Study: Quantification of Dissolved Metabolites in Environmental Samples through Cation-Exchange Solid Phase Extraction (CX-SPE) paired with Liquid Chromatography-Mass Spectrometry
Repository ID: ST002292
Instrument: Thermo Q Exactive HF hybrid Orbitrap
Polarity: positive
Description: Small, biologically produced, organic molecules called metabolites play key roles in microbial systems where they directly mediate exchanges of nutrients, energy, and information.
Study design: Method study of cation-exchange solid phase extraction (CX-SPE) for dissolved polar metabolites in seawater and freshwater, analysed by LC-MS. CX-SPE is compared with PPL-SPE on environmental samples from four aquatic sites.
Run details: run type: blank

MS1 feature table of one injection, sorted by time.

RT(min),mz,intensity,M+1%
1.60,87.045,2.8e4,-
1.60,251.128,2.7e4,-
1.60,179.143,2.2e4,-
1.61,239.110,1.1e5,-
1.61,195.138,6.0e4,-
1.61,157.122,5.9e4,-
1.61,318.170,5.8e4,-
1.61,286.180,5.2e4,-
1.61,247.133,4.8e4,-
1.61,267.102,4.8e4,-
1.61,280.212,4.3e4,-
1.61,217.122,4.3e4,-
1.61,105.070,4.2e4,-
1.61,259.133,4.2e4,-
1.61,271.133,3.8e4,-
1.61,233.117,3.6e4,-
1.61,216.095,3.5e4,-
1.61,304.191,3.5e4,-
1.61,223.169,3.3e4,-
1.61,275.128,2.6e4,-
1.63,127.016,1.3e5,-
1.63,241.131,1.2e5,-
1.63,272.143,1.0e5,-
1.63,235.154,9.5e4,-
1.63,309.227,9.0e4,-
1.63,181.122,8.3e4,-
1.63,297.163,7.2e4,-
1.63,284.186,6.9e4,-
1.63,191.164,6.9e4,-
1.63,656.253,5.9e4,-
1.63,225.095,5.9e4,-
1.63,259.148,5.6e4,-
1.63,246.170,5.2e4,-
1.63,228.136,4.8e4,-
1.63,256.137,4.7e4,-
1.63,313.143,4.2e4,-
1.63,186.222,4.1e4,-
1.63,242.175,3.8e4,-
1.63,252.181,3.8e4,-
1.63,244.154,3.1e4,-
1.63,306.170,2.9e4,-
1.63,250.180,2.7e4,-
1.63,193.159,2.6e4,-
1.64,365.207,1.1e5,-
1.64,233.154,7.2e4,-
1.64,172.170,5.1e4,-
1.64,288.159,3.8e4,-
1.64,316.190,3.0e4,-
1.64,223.133,2.9e4,-
1.64,211.169,2.9e4,-
1.64,257.117,2.7e4,-
1.64,278.139,2.6e4,-
1.66,142.098,1.1e5,-
1.66,123.081,8.8e4,-
1.66,339.621,7.1e4,-
1.66,107.086,6.4e4,-
1.66,236.149,6.4e4,-
1.66,95.050,5.3e4,-
1.66,197.154,4.3e4,-
1.66,171.102,4.0e4,-
1.66,332.186,3.9e4,-
1.66,119.086,3.4e4,-
1.66,253.123,3.2e4,-
1.66,249.170,3.2e4,-
1.66,188.128,3.1e4,-
1.66,159.030,2.5e4,-
1.67,257.234,1.4e5,-
1.67,192.138,1.3e5,-
1.67,252.217,8.7e4,-
1.67,232.170,8.6e4,-
1.67,173.081,8.1e4,-
1.67,264.069,8.0e4,-
1.67,244.133,6.6e4,-
1.67,225.148,6.6e4,-
1.67,177.149,5.3e4,-
1.67,298.144,4.7e4,-
1.67,219.138,4.7e4,-
1.67,238.123,4.7e4,-
1.67,261.111,4.0e4,-
1.67,280.121,3.7e4,-
1.67,240.181,3.3e4,-
1.67,294.206,3.3e4,-
1.67,244.170,3.3e4,-
1.67,258.149,3.2e4,-
1.67,185.137,3.2e4,-
1.67,209.117,3.0e4,-
1.69,234.134,1.1e5,-
1.69,105.034,1.0e5,-
1.69,169.122,8.5e4,-
1.69,219.123,6.0e4,-
1.69,183.138,5.9e4,-
1.69,245.096,5.4e4,-
1.69,203.107,5.1e4,-
1.69,240.196,5.1e4,-
1.69,290.175,4.8e4,-
1.69,147.102,4.6e4,-
1.69,296.243,4.6e4,-
1.69,274.201,4.5e4,-
1.69,193.122,4.3e4,-
1.69,276.159,4.2e4,-
1.69,264.181,4.1e4,-
1.69,294.033,4.0e4,-
1.69,227.128,3.7e4,-
1.69,257.165,3.6e4,-
1.69,135.117,2.5e4,-
1.70,178.123,1.4e5,-
1.70,211.097,1.0e5,-
1.70,191.107,6.9e4,-
1.70,254.175,5.7e4,-
1.70,211.133,5.6e4,-
1.70,288.228,4.6e4,-
1.70,165.091,4.2e4,-
1.70,256.154,4.0e4,-
1.70,248.165,3.8e4,-
1.70,270.113,3.7e4,-
1.70,133.101,3.7e4,-
1.70,91.042,3.1e4,-
1.70,111.044,3.1e4,-
1.70,195.102,2.6e4,-
1.72,115.076,8.0e4,-
1.72,145.122,6.6e4,-
1.72,151.112,5.3e4,-
1.72,148.097,5.3e4,-
1.72,111.081,5.1e4,-
1.72,342.080,4.8e4,-
1.72,216.138,3.8e4,-
1.72,233.078,3.2e4,-
1.72,304.154,2.8e4,-
1.73,210.058,9.0e4,-
1.73,220.133,7.3e4,-
1.73,97.065,7.1e4,-
1.73,204.102,6.9e4,-
1.73,173.165,6.5e4,-
1.73,192.102,6.4e4,-
1.73,205.122,6.2e4,-
1.73,279.156,6.2e4,-
1.73,208.154,5.3e4,-
1.73,337.208,5.2e4,-
1.73,264.160,4.7e4,-
1.73,253.086,4.7e4,-
1.73,252.159,4.6e4,-
1.73,252.196,4.4e4,-
1.73,234.149,4.2e4,-
1.73,93.070,4.2e4,-
1.73,324.214,4.1e4,-
1.73,223.115,4.0e4,-
1.73,286.249,4.0e4,-
1.75,170.027,1.1e5,-
1.75,109.102,9.4e4,-
1.75,213.160,8.7e4,-
1.75,164.107,8.5e4,-
1.75,209.154,8.5e4,-
1.75,237.169,7.5e4,-
1.75,266.174,7.1e4,-
1.75,197.100,6.7e4,-
1.75,208.170,6.2e4,-
1.75,145.134,5.9e4,-
1.75,232.133,5.7e4,-
1.75,218.154,5.6e4,-
1.75,121.101,5.1e4,-
1.75,246.149,5.0e4,-
1.75,235.075,5.0e4,-
1.75,210.185,4.5e4,-
1.75,294.952,4.3e4,-
1.75,161.096,4.2e4,-
1.75,240.159,4.0e4,-
1.75,216.066,4.0e4,-
1.75,197.117,3.9e4,-
1.75,274.144,3.7e4,-
1.75,308.186,3.6e4,-
1.75,206.139,3.6e4,-
1.75,107.050,3.2e4,-
1.75,270.170,3.1e4,-
1.75,220.170,3.0e4,-
1.77,166.144,1.1e5,-
1.77,89.071,9.2e4,-
1.77,288.137,9.1e4,-
1.77,155.107,8.1e4,-
1.77,384.222,6.9e4,-
1.77,189.091,6.5e4,-
1.77,262.144,6.3e4,-
1.77,248.128,5.8e4,-
1.77,172.146,5.5e4,-
1.77,79.042,3.7e4,-
1.77,484.058,3.0e4,-
1.78,131.107,1.3e5,-
1.78,183.102,1.2e5,-
1.78,275.142,1.1e5,-
1.78,405.199,9.0e4,-
1.78,227.164,6.1e4,-
1.78,202.123,5.6e4,-
1.78,123.117,5.6e4,-
1.78,201.091,5.6e4,-
1.78,218.139,4.4e4,-
1.78,102.055,4.4e4,-
1.78,447.160,4.3e4,-
1.78,371.092,3.3e4,-
1.78,266.139,3.2e4,-
1.80,179.128,1.2e5,-
1.80,91.055,1.1e5,-
1.80,150.091,1.1e5,-
1.80,204.138,8.3e4,-
1.80,476.307,7.9e4,-
1.80,252.207,7.6e4,-
1.80,154.123,7.2e4,-
1.80,234.112,6.4e4,-
1.80,177.127,6.1e4,-
1.80,218.117,6.1e4,-
1.80,175.075,5.2e4,-
1.80,221.074,4.1e4,-
1.80,137.096,4.1e4,-
1.80,241.228,3.7e4,-
1.80,277.155,3.5e4,-
1.81,238.180,1.1e5,-
1.81,190.123,9.1e4,-
1.81,95.086,8.2e4,-
1.81,225.196,8.0e4,-
1.81,379.332,7.3e4,-
1.81,163.112,6.1e4,-
1.81,215.175,4.7e4,-
1.81,226.144,4.4e4,-
1.81,268.154,3.8e4,-
1.81,678.996,3.5e4,-
1.83,122.097,1.3e5,-
1.83,214.180,5.0e4,-
1.83,209.100,4.5e4,-
1.83,141.091,4.3e4,-
1.83,139.988,3.1e4,-
1.84,117.091,1.4e5,-
1.84,136.076,1.1e5,-
1.84,116.107,1.1e5,-
1.84,287.162,1.0e5,-
1.84,149.096,1.0e5,-
1.84,135.081,9.6e4,-
1.84,367.332,9.1e4,-
1.84,250.144,4.9e4,-
1.84,190.086,3.5e4,-
1.84,260.128,3.4e4,-
1.84,61.048,3.2e4,-
1.84,268.133,3.0e4,-
1.86,158.096,8.7e4,-
1.86,196.133,5.3e4,-
1.86,371.228,3.9e4,-
1.86,91.095,3.3e4,-
1.87,156.138,9.2e4,-
1.87,152.128,7.7e4,-
1.87,166.123,7.5e4,-
1.87,161.060,7.2e4,-
1.87,187.079,7.2e4,-
1.87,230.118,6.2e4,-
1.87,236.128,5.8e4,-
1.87,223.154,5.4e4,-
1.87,154.098,4.8e4,-
1.87,139.112,4.7e4,-
1.87,331.214,4.6e4,-
1.87,179.118,4.5e4,-
1.87,262.155,3.6e4,-
1.87,331.202,3.5e4,-
1.87,250.086,3.3e4,-
1.89,162.091,1.4e5,-
1.89,159.113,1.3e5,-
1.89,182.139,1.2e5,-
1.89,327.201,1.1e5,-
1.89,213.094,1.1e5,-
1.89,288.228,8.9e4,-
1.89,193.134,8.8e4,-
1.89,136.087,8.6e4,-
1.89,128.107,6.6e4,-
1.89,260.164,5.6e4,-
1.89,103.076,5.4e4,-
1.89,237.196,5.4e4,-
1.89,240.181,5.3e4,-
1.89,131.118,5.1e4,-
1.89,216.102,4.3e4,-
1.89,224.165,4.1e4,-
1.89,346.270,3.9e4,-
1.89,355.934,3.8e4,-
1.89,254.118,3.4e4,-
1.89,102.067,3.2e4,-
1.89,229.032,3.0e4,-
1.90,210.149,7.6e4,-
1.90,168.138,7.3e4,-
1.90,180.138,7.0e4,-
1.90,228.159,5.4e4,-
1.90,256.059,5.0e4,-
1.90,156.081,4.8e4,-
1.90,467.151,4.5e4,-
1.90,275.233,4.4e4,-
1.90,407.050,2.9e4,-
1.90,264.159,2.8e4,-
1.90,398.125,2.6e4,-
1.92,157.134,1.1e5,-
1.92,134.090,6.9e4,-
1.92,195.113,3.0e4,-
1.92,133.084,2.9e4,-
1.93,188.107,1.4e5,-
1.93,125.036,8.3e4,-
1.93,458.025,4.3e4,-
1.93,256.165,3.4e4,-
1.93,208.170,2.9e4,-
1.95,169.134,1.2e5,-
1.95,186.149,9.6e4,-
1.95,125.060,9.5e4,-
1.95,206.118,6.3e4,-
1.95,121.065,4.3e4,-
1.95,245.197,3.2e4,-
1.95,148.112,3.2e4,-
1.95,142.098,2.9e4,-
1.97,144.081,9.7e4,-
1.97,151.087,7.9e4,-
1.97,134.097,6.0e4,-
1.97,108.081,4.1e4,-
1.97,667.161,3.4e4,-
1.98,456.073,1.4e5,-
1.98,257.152,1.3e5,-
1.98,222.113,7.0e4,-
1.98,96.056,6.6e4,-
1.98,224.186,6.3e4,-
1.98,130.065,5.9e4,-
1.98,121.029,5.9e4,-
1.98,466.982,5.3e4,-
1.98,196.154,4.9e4,-
1.98,260.959,4.6e4,-
1.98,217.061,4.4e4,-
1.98,126.077,3.4e4,-
1.98,394.234,3.4e4,-
1.98,316.175,3.1e4,-
1.98,254.139,2.9e4,-
1.98,216.095,2.8e4,-
1.98,266.139,2.7e4,-
2.00,148.076,1.3e5,-
2.00,128.071,8.0e4,-
2.00,218.048,7.6e4,-
2.00,241.155,6.9e4,-
2.00,445.000,5.0e4,-
2.00,304.132,4.6e4,-
2.00,85.065,4.1e4,-
2.00,121.086,4.0e4,-
2.00,209.138,3.4e4,-
2.00,297.160,3.3e4,-
2.00,298.176,2.7e4,-
2.01,185.117,9.5e4,-
2.01,143.107,7.0e4,-
2.01,125.096,4.9e4,-
2.01,208.079,3.0e4,-
2.01,225.110,2.8e4,-
2.01,261.160,2.3e4,-
2.03,248.186,1.1e5,-
2.03,285.181,9.6e4,-
2.03,284.197,6.1e4,-
2.03,343.296,6.0e4,-
2.03,429.279,6.0e4,-
2.03,446.260,3.5e4,-
2.03,226.090,2.9e4,-
2.03,240.123,2.7e4,-
2.03,236.081,2.6e4,-
2.04,341.104,9.2e4,-
2.04,284.207,8.2e4,-
2.04,171.102,4.0e4,-
2.04,110.097,3.7e4,-
2.04,224.071,2.9e4,-
2.04,292.154,2.7e4,-
2.06,206.045,7.5e4,-
2.06,173.129,5.2e4,-
2.06,722.510,3.5e4,-
2.07,111.044,5.3e4,-
2.07,274.201,4.3e4,-
2.07,177.102,4.0e4,-
2.07,190.098,2.8e4,-
2.09,174.113,1.1e5,-
2.09,154.050,5.0e4,-
2.09,332.254,5.0e4,-
2.09,147.055,3.3e4,-
2.09,323.057,2.9e4,-
2.10,198.055,1.3e5,-
2.10,216.159,1.1e5,-
2.10,402.234,9.3e4,28
2.10,453.344,8.0e4,-
2.10,174.091,7.5e4,-
2.10,206.081,7.5e4,-
2.10,157.083,7.0e4,-
2.10,152.128,6.3e4,-
2.10,127.021,4.1e4,-
2.10,162.103,3.7e4,-
2.10,458.025,3.5e4,-
2.10,256.155,3.1e4,-
2.10,86.097,3.0e4,-
2.12,274.212,7.0e4,-
2.12,153.102,4.1e4,-
2.12,170.154,4.0e4,-
2.12,160.133,3.1e4,-
2.12,182.139,3.0e4,-
2.12,227.303,2.7e4,-
2.12,294.134,2.7e4,-
2.12,331.201,2.5e4,-
2.12,102.067,2.5e4,-
2.12,224.100,2.4e4,-
2.12,246.134,2.1e4,-
2.14,157.076,1.2e5,-
2.14,442.058,9.1e4,-
